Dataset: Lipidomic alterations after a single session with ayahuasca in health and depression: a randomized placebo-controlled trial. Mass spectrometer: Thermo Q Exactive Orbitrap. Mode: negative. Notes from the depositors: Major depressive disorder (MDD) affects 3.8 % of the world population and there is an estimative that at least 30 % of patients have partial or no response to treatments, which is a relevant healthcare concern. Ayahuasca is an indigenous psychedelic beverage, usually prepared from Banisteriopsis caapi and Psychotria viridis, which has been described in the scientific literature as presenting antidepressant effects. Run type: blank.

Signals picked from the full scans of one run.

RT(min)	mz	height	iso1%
8.98	465.048	3.1e5	-
8.98	544.231	2.5e5	-
8.98	411.349	2.5e5	-
8.98	298.156	2.0e5	-
8.98	839.575	1.9e5	-
8.98	592.321	1.9e5	-
8.98	314.915	1.4e5	-
8.98	356.965	1.3e5	-
8.98	176.981	1.3e5	-
8.99	647.511	2.4e5	-
8.99	616.272	2.3e5	-
8.99	194.989	1.7e5	-
8.99	300.081	1.4e5	-
8.99	116.453	1.3e5	-
8.99	361.187	1.1e5	-
8.99	131.061	9.9e4	-
9.01	637.306	2.7e5	-
9.01	285.026	2.5e5	-
9.01	146.963	1.6e5	-
9.02	169.087	2.9e5	-
9.02	217.088	1.9e5	-
9.02	532.286	1.8e5	-
9.02	113.061	1.7e5	-
9.02	215.010	1.7e5	-
9.02	852.611	1.4e5	-
9.02	157.051	1.1e5	-
9.03	132.868	2.4e5	-
9.03	691.560	2.0e5	-
9.03	243.160	2.0e5	-
9.03	581.515	1.9e5	-
9.03	156.981	1.6e5	-
9.03	529.269	1.6e5	-
9.03	387.330	1.6e5	-
9.03	204.026	1.4e5	-
9.03	267.233	1.4e5	-
9.03	291.008	1.3e5	-
9.04	216.992	4.1e5	-
9.04	137.027	4.1e5	-
9.04	621.262	1.9e5	-
9.04	393.171	1.9e5	-
9.04	496.341	1.7e5	-
9.04	315.181	1.5e5	-
9.04	407.186	1.5e5	-
9.04	347.171	1.4e5	-
9.05	466.282	4.2e5	-
9.05	200.174	2.0e5	-
9.05	183.033	2.0e5	-
9.05	101.061	1.9e5	-
9.05	448.998	1.5e5	-
9.05	371.170	1.5e5	-
9.05	140.973	1.5e5	-
9.05	303.145	1.3e5	-
9.05	209.004	1.1e5	-
9.05	320.997	1.0e5	-
9.06	217.014	3.9e5	-
9.06	525.309	2.6e5	-
9.06	434.933	2.6e5	-
9.06	203.030	2.3e5	-
9.06	693.301	1.6e5	-
9.06	375.166	1.6e5	-
9.06	385.188	1.5e5	-
9.06	145.087	1.0e5	-
9.08	271.119	2.2e5	-
9.08	731.477	2.0e5	-
9.08	375.203	1.3e5	-
9.09	697.327	4.1e5	-
9.09	460.330	2.4e5	-
9.09	562.288	2.0e5	-
9.10	508.481	2.7e5	-
9.10	522.238	2.2e5	-
9.10	717.462	2.0e5	-
9.10	319.034	2.0e5	-
9.10	343.176	1.4e5	-
9.10	413.219	1.1e5	-
9.11	465.253	3.1e5	84
9.11	671.295	2.5e5	-
9.11	157.051	2.2e5	-
9.11	457.998	1.6e5	-
9.11	345.156	1.6e5	-
9.11	677.291	1.6e5	-
9.11	256.946	1.3e5	-
9.11	255.949	1.2e5	-
9.11	401.182	1.2e5	-
9.11	134.865	1.1e5	-
9.13	339.327	4.0e5	-
9.13	597.217	2.4e5	-
9.13	264.161	2.3e5	-
9.13	621.207	2.0e5	-
9.13	275.150	1.7e5	-
9.13	694.248	1.6e5	-
9.13	283.155	1.6e5	-
9.13	196.994	1.6e5	-
9.13	221.066	1.5e5	-
9.13	279.039	1.4e5	-
9.13	466.042	1.4e5	-
9.13	155.108	1.4e5	-
9.13	359.208	1.2e5	-
9.13	257.103	1.2e5	-
9.13	189.979	1.1e5	-
9.14	603.306	2.3e5	-
9.14	407.266	1.9e5	-
9.14	391.305	1.8e5	-
9.14	249.150	1.4e5	-
9.14	681.302	1.4e5	-
9.14	564.277	1.4e5	-
9.14	341.233	1.2e5	-
9.14	361.187	1.1e5	-
9.15	567.224	1.9e5	-
9.15	628.343	1.7e5	-
9.15	227.165	1.5e5	-
9.15	371.208	1.2e5	-
9.16	202.997	1.8e5	-
9.17	407.293	2.2e5	-
9.17	113.061	1.9e5	-
9.17	579.535	1.9e5	-
9.17	369.301	1.8e5	-
9.17	231.087	1.3e5	-
9.17	252.979	1.2e5	-
9.17	298.247	1.2e5	-
9.17	340.330	1.1e5	-
9.18	228.045	2.5e5	-
9.18	141.010	2.4e5	-
9.18	304.964	2.2e5	-
9.18	285.271	1.9e5	-
9.18	517.280	1.5e5	-
9.18	425.365	1.3e5	-
9.18	378.985	1.3e5	-
9.18	459.261	1.2e5	-
9.18	221.999	1.1e5	-
9.20	217.013	3.7e5	-
9.20	382.012	2.7e5	-
9.20	441.018	2.0e5	-
9.20	558.302	1.4e5	-
9.20	194.989	1.4e5	-
9.20	375.167	1.3e5	-
9.20	574.965	1.3e5	-
9.21	548.298	2.1e5	-
9.21	387.203	2.0e5	-
9.21	285.207	1.9e5	-
9.21	377.003	1.8e5	-
9.21	126.905	1.4e5	-
9.22	345.156	1.8e5	-
9.22	389.182	1.4e5	-
9.23	141.011	3.0e5	-
9.23	845.612	1.5e5	-
9.23	421.292	1.3e5	-
9.23	465.234	1.2e5	-
9.23	478.987	8.9e4	-
9.24	586.333	2.3e5	-
9.24	283.192	2.1e5	-
9.24	256.946	1.8e5	-
9.24	328.959	1.7e5	-
9.24	787.597	1.5e5	-
9.26	216.917	1.9e5	-
9.26	588.306	1.7e5	-
9.26	259.119	1.6e5	-
9.26	173.118	1.4e5	-
9.27	466.344	3.2e5	-
9.27	868.607	2.0e5	-
9.27	446.260	1.3e5	-
9.27	267.233	1.3e5	-
9.27	293.891	1.1e5	-
9.28	300.081	1.8e5	-
9.29	356.965	1.6e5	-
9.29	204.026	1.4e5	-
9.29	271.228	1.4e5	-
9.29	345.228	1.4e5	-
9.31	217.014	3.5e5	-
9.31	221.067	1.6e5	-
9.31	375.166	1.6e5	-
9.31	364.986	1.2e5	-
9.31	225.113	1.0e5	-
9.31	278.001	9.6e4	-
9.31	171.066	8.6e4	-
9.32	202.029	3.4e5	-
9.32	375.203	1.9e5	-
9.32	741.296	1.8e5	-
9.32	509.315	1.5e5	-
9.32	336.964	1.4e5	-
9.33	639.568	3.8e5	49
9.33	156.998	2.0e5	-
9.33	390.914	1.9e5	-
9.33	123.902	1.5e5	-
9.33	681.302	1.4e5	-
9.33	411.348	1.4e5	-
9.33	496.340	1.2e5	-
9.34	137.027	4.0e5	-
9.34	547.296	2.6e5	-
9.34	216.989	1.8e5	-
9.34	465.244	1.3e5	96
9.35	229.108	1.6e5	-
9.35	846.620	1.3e5	-
9.35	158.989	1.1e5	-
9.36	865.579	3.8e5	42
9.36	217.018	1.7e5	-
9.36	248.080	1.6e5	-
9.36	673.348	1.4e5	-
9.36	378.059	1.4e5	-
9.36	659.549	1.3e5	-
9.36	336.910	1.2e5	-
